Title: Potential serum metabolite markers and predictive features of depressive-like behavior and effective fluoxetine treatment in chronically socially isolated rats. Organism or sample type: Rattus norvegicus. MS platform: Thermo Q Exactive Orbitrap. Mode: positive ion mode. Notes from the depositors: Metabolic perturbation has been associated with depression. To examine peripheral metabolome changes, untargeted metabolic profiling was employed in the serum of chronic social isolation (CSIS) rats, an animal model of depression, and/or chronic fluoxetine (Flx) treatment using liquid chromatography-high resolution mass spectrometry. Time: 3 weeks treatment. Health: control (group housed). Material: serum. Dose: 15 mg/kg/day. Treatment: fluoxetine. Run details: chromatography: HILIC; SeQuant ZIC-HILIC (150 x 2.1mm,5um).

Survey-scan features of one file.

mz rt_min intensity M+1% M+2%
238.089 13.57 7.6e4 - -
270.977 13.57 6.2e4 - -
302.218 13.57 4.1e4 - -
167.081 13.57 2.3e4 - -
178.086 13.57 2.3e4 - -
148.993 13.57 1.9e4 - -
250.177 13.63 5.0e4 - -
238.082 13.63 2.3e4 - -
90.091 13.68 6.2e5 - -
777.374 13.68 2.5e5 74 -
83.052 13.68 1.1e5 - -
274.175 13.68 5.6e4 - -
198.089 13.68 2.2e4 - -
82.945 13.68 1.9e4 - -
74.096 13.73 1.4e6 - -
260.052 13.73 1.1e5 - -
305.123 13.73 6.4e4 - -
107.967 13.73 4.4e4 - -
227.175 13.73 2.7e4 - -
182.092 13.79 1.3e5 - -
200.128 13.79 3.1e4 - -
129.070 13.79 2.2e4 - -
82.065 13.79 1.8e4 - -
245.185 13.90 8.7e5 - -
98.984 13.90 1.1e5 - -
187.144 13.90 7.5e4 - -
83.039 13.90 5.0e4 - -
622.170 13.90 4.6e4 - -
77.091 13.90 3.5e4 - -
180.102 13.90 3.3e4 - -
140.107 13.90 2.2e4 - -
296.065 13.95 1.2e6 10 7
794.295 13.95 9.5e5 25 -
221.018 13.95 7.3e5 - -
124.999 13.95 6.9e5 - -
259.107 13.95 5.6e5 - -
64.526 13.95 4.9e5 - -
86.096 13.95 4.3e5 - -
665.744 13.95 3.9e5 - -
605.180 13.95 3.4e5 22 -
348.078 13.95 3.3e5 - -
82.048 13.95 3.2e5 - -
166.026 13.95 2.9e5 - -
553.167 13.95 2.7e5 - -
60.045 13.95 2.6e5 - -
140.010 13.95 2.1e5 - -
408.642 13.95 1.8e5 - -
284.106 13.95 1.2e5 - -
442.636 13.95 1.1e5 - -
71.072 13.95 9.6e4 - -
443.587 13.95 9.3e4 - -
358.112 13.95 7.8e4 - -
70.022 13.95 6.4e4 - -
170.117 13.95 3.2e4 - -
226.164 13.95 3.2e4 - -
188.070 13.95 2.6e4 - -
115.054 13.95 2.4e4 - -
64.016 14.01 1.4e6 - -
90.055 14.01 1.1e6 - -
258.124 14.01 1.1e6 - -
258.121 14.01 9.0e5 - -
258.128 14.01 2.6e5 - -
76.039 14.01 2.3e5 - -
258.132 14.01 2.0e5 - -
70.065 14.01 2.0e5 - -
280.107 14.01 1.3e5 - -
317.158 14.01 1.2e5 - -
213.159 14.01 1.1e5 - -
571.187 14.01 1.1e5 - -
151.035 14.01 9.9e4 - -
185.128 14.01 8.3e4 - -
358.034 14.01 7.2e4 - -
141.102 14.01 5.2e4 - -
392.104 14.01 4.3e4 - -
254.093 14.01 3.8e4 - -
595.151 14.01 3.4e4 - -
673.168 14.01 3.3e4 - -
811.598 14.06 4.4e4 - -
231.170 14.12 1.9e5 - -
173.128 14.12 4.4e4 - -
60.056 14.17 5.0e5 - -
83.081 14.17 4.3e4 - -
338.049 14.17 4.3e4 - -
147.112 14.17 4.3e4 - -
365.068 14.17 3.4e4 - -
123.085 14.23 1.6e6 - -
74.096 14.23 1.5e6 - -
88.076 14.23 8.5e5 - -
221.110 14.23 6.9e5 - -
104.070 14.23 3.8e5 - -
76.039 14.23 2.6e5 - -
151.096 14.23 1.4e5 - -
248.138 14.23 9.2e4 - -
126.066 14.23 6.6e4 - -
810.598 14.23 5.9e4 - -
713.842 14.23 4.4e4 58 -
223.106 14.23 3.4e4 - -
209.946 14.23 2.8e4 - -
226.154 14.23 2.6e4 - -
92.110 14.23 2.6e4 - -
127.050 14.23 2.2e4 - -
129.074 14.23 2.2e4 - -
663.317 14.23 2.0e4 - -
188.091 14.23 2.0e4 - -
784.581 14.23 1.9e4 - -
167.081 14.23 1.9e4 - -
162.091 14.23 1.9e4 - -
90.091 14.28 6.7e5 - -
74.060 14.28 5.4e5 - -
130.159 14.28 4.6e5 - -
79.029 14.28 3.0e5 - -
239.069 14.28 1.3e5 - -
161.128 14.28 9.7e4 - -
229.165 14.28 6.5e4 - -
115.086 14.28 5.8e4 - -
216.922 14.28 3.4e4 - -
787.600 14.28 2.8e4 - -
134.081 14.28 2.2e4 - -
241.154 14.28 2.1e4 - -
82.065 14.28 2.0e4 - -
121.084 14.28 1.9e4 - -
135.003 14.33 1.6e5 - -
270.977 14.33 3.7e4 - -
82.945 14.33 2.3e4 - -
132.987 14.33 2.2e4 - -
239.138 14.33 2.0e4 - -
243.941 14.33 1.8e4 - -
229.129 14.44 1.0e6 10 -
296.127 14.44 2.3e5 - -
251.111 14.44 1.5e5 - -
273.093 14.44 7.2e4 - -
174.112 14.44 3.5e4 - -
121.974 14.44 1.8e4 - -
154.990 14.50 1.4e6 - -
197.000 14.50 1.1e6 5 12
138.995 14.50 9.8e5 - -
139.988 14.50 4.0e5 - -
196.016 14.50 3.0e5 - -
180.022 14.50 2.9e5 - -
133.133 14.50 2.7e5 - -
181.014 14.50 2.7e5 - -
223.988 14.50 2.3e5 - -
354.931 14.50 2.1e5 - -
137.987 14.50 1.8e5 - -
153.011 14.50 1.6e5 - -
169.977 14.50 1.6e5 - -
141.983 14.50 1.3e5 - -
157.006 14.50 1.3e5 - -
180.989 14.50 1.2e5 - -
141.958 14.50 1.1e5 - -
113.963 14.50 1.1e5 - -
103.955 14.50 9.7e4 - -
155.974 14.50 6.0e4 - -
201.990 14.50 3.6e4 - -
257.303 14.50 2.1e4 - -
162.058 14.50 1.8e4 - -
90.055 14.55 1.3e6 - -
245.185 14.55 7.5e5 13 -
114.066 14.55 7.4e5 - -
72.081 14.55 4.7e5 - -
84.057 14.55 4.3e5 - -
141.113 14.55 4.1e5 - -
70.065 14.55 2.2e5 - -
61.029 14.55 1.4e5 - -
187.144 14.55 1.4e5 - -
158.964 14.55 8.2e4 - -
142.122 14.55 6.2e4 - -
250.177 14.55 6.0e4 - -
80.948 14.55 5.0e4 - -
189.073 14.55 4.8e4 - -
107.967 14.55 4.8e4 - -
156.138 14.55 4.3e4 - -
154.050 14.55 3.5e4 - -
133.062 14.55 2.2e4 - -
138.066 14.55 2.0e4 - -
139.123 14.55 1.9e4 - -
88.039 14.61 3.7e5 - -
255.133 14.61 2.0e5 - -
202.068 14.61 3.5e4 - -
121.065 14.61 2.0e4 - -
201.102 14.61 1.9e4 - -
199.107 14.61 1.9e4 - -
180.086 14.66 2.6e5 - -
123.040 14.66 2.6e5 - -
154.086 14.66 2.8e4 - -
106.086 14.72 2.3e4 - -
198.123 14.77 1.1e6 10 -
105.042 14.77 1.0e6 - -
220.105 14.77 5.4e5 - -
60.056 14.77 4.4e5 - -
154.134 14.77 3.2e5 - -
393.297 14.77 6.4e4 - -
212.139 14.77 4.7e4 - -
204.123 14.77 2.2e4 - -
84.057 14.82 4.8e5 - -
260.160 14.82 3.6e5 14 -
60.045 14.82 2.4e5 - -
120.065 14.82 2.2e5 - -
266.186 14.82 1.1e5 - -
203.158 14.82 3.8e4 - -
85.039 14.82 2.4e4 - -
60.056 14.88 4.0e5 - -
72.081 14.88 3.8e5 - -
70.065 14.88 1.7e5 - -
124.089 14.88 1.7e5 - -
225.132 14.88 1.5e5 - -
204.147 14.88 1.1e5 - -
158.128 14.88 9.6e4 - -
124.041 14.88 5.7e4 - -
81.043 14.88 3.7e4 - -
153.039 14.88 3.4e4 - -
211.056 14.88 3.1e4 - -
247.114 14.88 2.2e4 - -
82.013 14.88 2.0e4 - -
166.051 14.93 8.7e4 - -
229.079 14.93 6.5e4 - -
177.996 14.93 2.6e4 - -
71.013 14.93 2.5e4 - -
388.341 14.93 2.4e4 - -
100.079 14.93 2.2e4 - -
177.046 14.93 2.1e4 - -
265.015 14.99 3.5e4 - -
193.065 14.99 3.4e4 - -
211.067 14.99 2.7e4 - -
104.070 15.04 3.6e5 - -
83.068 15.04 8.8e4 - -
217.154 15.04 6.4e4 - -
83.040 15.04 4.7e4 - -
141.051 15.04 4.2e4 - -
99.055 15.04 4.0e4 - -
151.030 15.04 2.9e4 - -
269.210 15.04 1.9e4 - -
166.097 15.04 1.8e4 - -
74.096 15.10 1.5e6 - -
165.051 15.10 9.7e5 12 -
88.076 15.10 8.4e5 - -
197.103 15.10 7.6e5 9 -
123.040 15.10 6.2e5 - -
60.056 15.10 4.2e5 - -
130.086 15.10 3.9e5 - -
152.036 15.10 3.9e5 - -
219.085 15.10 2.2e5 - -
211.119 15.10 1.6e5 - -
94.045 15.10 1.5e5 - -
110.008 15.10 1.4e5 - -
110.071 15.10 1.1e5 - -
170.041 15.10 9.9e4 - -
246.144 15.10 5.1e4 - -
124.024 15.10 4.5e4 - -
180.065 15.10 4.0e4 - -
413.265 15.10 2.8e4 - -
94.546 15.10 2.4e4 - -
206.114 15.15 1.2e5 - -
276.155 15.15 1.1e5 - -
228.096 15.15 4.3e4 - -
151.086 15.15 2.2e4 - -
115.054 15.15 2.0e4 - -
83.069 15.21 8.8e4 - -
64.016 15.26 1.2e6 - -
192.061 15.26 7.4e5 10 15
225.123 15.26 4.6e5 9 -
317.181 15.26 3.0e5 10 -
143.118 15.26 2.6e5 - -
219.134 15.26 2.2e5 - -
167.048 15.26 1.6e5 - -
83.052 15.26 9.3e4 - -
240.170 15.26 8.2e4 - -
169.045 15.26 5.7e4 - -
83.080 15.26 4.4e4 - -
166.054 15.26 4.3e4 - -
112.006 15.26 3.0e4 - -
133.063 15.26 2.9e4 - -
145.097 15.26 2.3e4 - -
208.075 15.26 2.1e4 - -
123.040 15.32 5.3e5 4 14
130.159 15.32 4.6e5 - -
164.067 15.32 4.3e5 12 16
153.032 15.32 4.2e5 7 -
72.081 15.32 4.0e5 - -
141.113 15.32 3.6e5 - -
216.145 15.32 3.0e5 - -
241.031 15.32 2.6e5 - -
249.045 15.32 2.5e5 - -
279.685 15.32 2.4e5 34 -
70.065 15.32 2.0e5 - -
223.074 15.32 1.5e5 - -
206.077 15.32 1.2e5 - -
188.130 15.32 1.2e5 - -
108.576 15.32 1.2e5 - -
239.138 15.32 9.7e4 - -
114.558 15.32 5.7e4 - -
188.127 15.32 3.4e4 - -
188.070 15.32 2.4e4 - -
178.071 15.32 2.1e4 - -
196.153 15.37 8.2e5 - -
210.121 15.37 3.5e5 - -
203.139 15.37 3.3e5 - -
285.119 15.37 1.2e5 - -
232.103 15.37 1.0e5 - -
245.038 15.37 9.9e4 - -
83.080 15.37 5.5e4 - -
131.089 15.37 5.4e4 - -
184.056 15.37 3.2e4 - -
95.044 15.37 3.1e4 - -
248.983 15.37 2.8e4 - -
222.022 15.37 2.5e4 - -
200.996 15.37 2.0e4 - -
354.335 15.37 2.0e4 - -
183.061 15.37 1.9e4 - -
164.070 15.37 1.9e4 - -
201.102 15.37 1.9e4 - -
189.134 15.42 9.6e5 - -
83.058 15.42 5.1e5 - -
168.076 15.42 1.5e5 - -
76.039 15.48 2.0e5 - -
259.139 15.48 1.2e5 - -
244.129 15.48 5.3e4 - -
303.165 15.48 5.2e4 - -
232.165 15.48 5.2e4 - -
260.196 15.48 3.3e4 - -
298.186 15.48 2.6e4 - -
406.328 15.48 1.9e4 - -
288.202 15.53 2.7e5 - -
202.155 15.59 1.2e5 - -
144.982 15.64 5.8e5 - -
246.144 15.64 4.0e5 11 -
286.175 15.64 3.2e5 12 -
198.123 15.64 3.3e4 - -
254.158 15.64 2.2e4 - -
304.161 15.70 4.3e5 - -
141.113 15.70 3.5e5 - -
210.121 15.70 2.2e5 - -
146.165 15.70 1.9e5 - -
196.180 15.70 7.6e4 - -
268.126 15.70 3.8e4 - -
242.075 15.70 3.5e4 - -
294.227 15.70 3.2e4 - -
376.320 15.70 3.1e4 - -
238.082 15.70 2.4e4 - -
192.101 15.70 2.3e4 - -
170.128 15.75 9.1e4 - -
153.102 15.75 6.0e4 - -
171.112 15.75 5.7e4 - -
81.047 15.75 3.6e4 - -
180.102 15.75 2.9e4 - -
197.128 15.75 1.8e4 - -
74.096 15.81 1.6e6 - -
61.040 15.81 1.3e6 - -
203.139 15.81 7.9e5 - -
114.066 15.81 6.6e5 - -
90.091 15.81 6.6e5 - -
60.056 15.81 3.8e5 - -
205.154 15.81 9.5e4 - -
89.071 15.81 5.0e4 - -
183.965 15.81 3.9e4 - -
137.071 15.81 3.1e4 - -
124.083 15.81 2.4e4 - -
368.424 15.81 2.1e4 - -
134.081 15.81 2.0e4 - -
170.081 15.81 1.8e4 - -
130.159 15.87 4.6e5 - -
109.076 15.87 1.5e5 - -
164.920 15.87 8.2e4 - -
272.160 15.87 5.9e4 - -
147.112 15.87 5.8e4 - -
232.129 15.87 5.8e4 - -
222.068 15.87 5.8e4 - -
142.938 15.87 5.7e4 - -
170.098 15.87 4.3e4 - -
305.123 15.87 3.8e4 - -
235.089 15.87 3.8e4 - -
140.107 15.87 3.0e4 - -
158.154 15.87 2.9e4 - -
100.079 15.87 2.4e4 - -
98.984 15.87 2.3e4 - -
188.091 15.87 1.9e4 - -
276.155 15.92 5.0e5 12 -
192.074 15.92 4.3e5 - -
204.134 15.92 1.9e5 - -
214.056 15.92 1.1e5 - -
171.090 15.92 1.1e5 - -
205.118 15.92 1.0e5 - -
126.102 15.92 6.7e4 - -
144.113 15.92 4.7e4 - -
208.180 15.97 1.8e5 - -
277.200 15.97 2.0e4 - -
157.073 16.14 1.3e6 - -
93.045 16.14 7.4e5 - -
84.057 16.14 5.6e5 - -
311.145 16.14 4.5e5 - -
111.068 16.14 3.5e5 - -
82.052 16.14 1.9e5 - -
256.001 16.14 1.6e5 - -
320.156 16.14 1.4e5 - -
165.095 16.14 1.4e5 - -
138.066 16.14 1.3e5 - -
139.050 16.14 1.1e5 - -
224.051 16.14 8.5e4 - -
333.115 16.14 7.4e4 - -
167.092 16.14 7.0e4 - -
